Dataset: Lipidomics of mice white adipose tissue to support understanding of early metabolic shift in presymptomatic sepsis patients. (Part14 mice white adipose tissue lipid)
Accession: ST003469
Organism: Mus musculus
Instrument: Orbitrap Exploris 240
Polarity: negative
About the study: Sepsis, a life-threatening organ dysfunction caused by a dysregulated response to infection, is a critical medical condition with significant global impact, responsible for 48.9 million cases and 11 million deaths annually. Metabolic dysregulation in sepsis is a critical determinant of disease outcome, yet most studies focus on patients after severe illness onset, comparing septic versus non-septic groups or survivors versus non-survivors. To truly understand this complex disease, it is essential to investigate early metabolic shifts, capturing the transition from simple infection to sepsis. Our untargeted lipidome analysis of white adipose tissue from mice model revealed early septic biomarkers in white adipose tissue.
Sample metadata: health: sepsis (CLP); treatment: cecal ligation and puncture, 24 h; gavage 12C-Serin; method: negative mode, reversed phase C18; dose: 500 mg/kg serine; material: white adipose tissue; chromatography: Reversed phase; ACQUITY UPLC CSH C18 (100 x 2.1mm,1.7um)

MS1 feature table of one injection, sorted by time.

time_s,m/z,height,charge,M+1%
461,1000.505,7.3e5,1,43
461,968.177,1.9e5,1,74
461,1016.479,1.5e5,1,100
462,932.517,1.1e6,1,55
462,820.188,1.1e6,1,71
462,829.193,8.0e5,-,-
462,900.119,7.1e5,1,74
462,505.051,6.1e5,1,38
462,952.098,5.9e5,1,75
462,938.534,5.1e5,1,55
462,916.166,5.0e5,1,67
462,891.090,3.9e5,-,-
462,878.159,3.7e5,-,-
462,993.487,3.3e5,-,-
462,641.106,2.7e5,1,59
462,888.050,2.5e5,-,-
462,886.521,2.4e5,1,80
462,828.196,2.4e5,-,-
462,1007.536,2.4e5,1,57
462,446.085,2.3e5,-,-
462,1123.446,2.1e5,-,-
462,899.080,2.0e5,-,-
462,948.491,1.7e5,1,88
462,994.143,1.7e5,-,-
462,1085.472,1.6e5,-,-
462,687.149,1.5e5,-,-
462,972.099,1.4e5,-,-
463,445.085,4.2e5,-,-
463,849.084,3.4e5,1,64
463,1062.476,3.4e5,1,42
463,942.068,3.2e5,1,79
463,823.185,3.0e5,1,53
463,860.518,2.5e5,1,58
463,857.120,2.0e5,-,-
463,950.099,1.5e5,-,-
463,798.163,3.6e5,1,47
463,1068.493,2.5e5,1,69
463,1061.475,2.3e5,-,-
463,207.976,2.0e5,-,-
464,830.194,6.4e5,1,73
464,493.242,3.1e5,1,34
464,794.530,3.0e5,-,-
464,908.110,2.2e5,-,-
464,995.141,1.8e5,-,-
465,886.051,8.4e5,-,-
465,822.186,6.6e5,-,-
465,854.522,3.7e5,1,43
465,890.089,3.4e5,-,-
465,819.550,2.6e5,1,44
465,210.950,6.0e5,-,-
465,221.025,5.6e5,-,-
465,346.018,1.8e5,-,-
465,512.166,1.7e5,-,-
466,229.874,2.5e5,-,-
467,239.949,3.5e5,-,-
467,217.866,3.3e5,-,-
467,229.921,2.7e5,-,-
467,313.968,2.0e5,-,-
467,688.492,1.8e5,-,-
467,204.974,1.6e5,-,-
467,971.101,1.6e5,-,-
467,271.921,1.5e5,-,-
468,205.840,4.5e5,-,-
468,299.002,2.8e5,-,-
468,341.049,2.7e5,-,-
469,303.939,1.4e5,-,-
469,209.834,1.6e5,-,-
470,207.837,4.3e5,-,-
472,844.032,4.4e5,1,47
472,842.034,2.9e5,1,69
473,872.119,5.4e5,1,63
473,815.174,2.3e5,1,74
473,912.075,1.7e5,-,-
473,939.160,2.0e5,1,87
474,896.562,6.3e5,1,52
474,922.076,5.4e5,1,78
474,1030.046,3.7e5,1,67
474,897.188,2.8e5,-,-
474,1026.521,2.5e5,1,51
474,929.131,2.1e5,1,68
474,964.549,2.0e5,-,-
474,903.156,2.0e5,-,-
475,893.155,1.3e6,1,84
475,833.189,1.2e6,1,70
475,869.165,1.1e6,1,75
475,567.088,7.5e5,1,45
475,803.105,6.7e5,1,72
475,1007.147,6.6e5,1,77
475,521.082,5.9e5,1,43
475,610.273,3.9e5,1,38
475,958.533,3.7e5,1,52
475,896.188,2.9e5,-,-
475,898.189,2.7e5,1,63
475,960.054,1.8e5,1,68
475,786.528,1.6e5,-,-
475,594.209,1.6e5,-,-
475,879.193,9.0e5,1,87
475,932.102,5.5e5,1,91
475,1038.077,3.6e5,1,88
475,1028.048,3.3e5,1,87
475,863.162,2.4e5,1,69
475,818.547,2.3e5,-,-
475,1011.131,2.2e5,1,50
475,904.158,2.1e5,1,69
476,600.244,7.0e5,1,41
476,831.584,2.1e5,-,-
476,956.151,1.8e5,1,85
476,970.083,1.5e5,1,57
477,590.215,4.5e5,1,35
478,263.889,1.7e5,-,-
479,806.495,1.7e5,-,-
480,966.103,2.9e5,-,-
480,969.097,2.2e5,1,74
480,976.132,2.2e5,1,73
480,958.064,1.7e5,-,-
482,1037.087,6.2e5,-,-
482,1085.131,2.0e5,-,-
482,996.195,1.7e5,-,-
482,994.203,1.5e5,-,-
482,1049.157,1.4e5,-,-
482,1092.103,5.7e5,1,70
482,1090.104,5.1e5,1,86
482,1055.157,3.1e5,-,-
482,1102.134,2.9e5,1,52
482,1038.129,2.7e5,1,97
483,998.122,3.9e5,-,-
483,1066.208,2.6e5,-,-
483,1022.127,1.7e5,-,-
484,1072.180,2.2e5,1,87
484,248.900,1.6e5,-,-
484,508.876,1.4e5,-,-
484,1006.154,3.6e5,-,-
484,288.936,3.3e5,-,-
484,1118.137,2.6e5,-,-
484,715.511,2.5e5,-,-
484,985.213,2.2e5,-,-
484,1104.132,1.8e5,-,-
485,1068.066,6.4e5,1,95
485,299.044,4.5e5,-,-
485,973.218,3.3e5,-,-
485,1065.211,2.8e5,-,-
485,999.122,2.8e5,-,-
485,1072.065,1.9e5,-,-
486,203.087,1.2e6,-,-
486,1019.222,1.1e6,1,83
486,298.047,8.2e5,-,-
486,953.130,7.4e5,1,85
486,742.161,6.6e5,-,-
486,203.074,4.3e5,-,-
486,203.082,4.0e5,-,-
486,1066.068,3.6e5,-,-
486,440.888,3.0e5,-,-
486,1029.098,2.9e5,-,-
486,1064.222,2.2e5,-,-
486,238.312,1.5e5,-,-
486,952.332,6.4e5,1,83
486,508.122,4.9e5,-,-
486,671.119,4.3e5,-,-
486,1100.133,3.3e5,-,-
486,638.833,2.5e5,-,-
486,1034.154,2.4e5,1,102
486,969.163,2.0e5,-,-
486,238.062,1.9e5,-,-
486,237.812,1.8e5,-,-
487,741.160,7.5e5,-,-
487,997.122,4.6e5,-,-
487,976.232,4.1e5,-,-
487,995.124,3.9e5,1,100
487,987.211,2.2e5,-,-
487,519.104,1.8e5,-,-
487,867.186,1.7e5,-,-
487,1058.101,1.5e5,-,-
488,579.070,9.5e5,1,58
488,669.119,7.5e5,-,-
488,670.121,5.3e5,-,-
488,509.119,4.2e5,-,-
488,1110.107,3.3e5,-,-
488,1103.134,2.9e5,-,-
488,317.072,2.7e5,-,-
488,1085.129,2.2e5,-,-
488,378.918,2.0e5,-,-
488,507.121,1.2e6,-,-
488,1036.088,1.2e6,-,-
488,1055.094,4.8e5,1,66
488,1028.098,4.0e5,-,-
488,1005.152,3.9e5,-,-
488,1119.138,3.4e5,1,75
488,1038.133,3.1e5,-,-
488,977.129,3.0e5,-,-
488,1101.134,2.9e5,-,-
488,730.177,2.9e5,1,63
488,938.182,2.7e5,-,-
488,1108.109,2.7e5,1,99
488,787.165,2.4e5,1,79
488,937.180,2.3e5,-,-
488,227.495,2.2e5,-,-
488,1048.156,2.0e5,-,-
488,1091.178,1.8e5,-,-
489,1047.115,4.1e5,-,-
489,1067.068,3.4e5,-,-
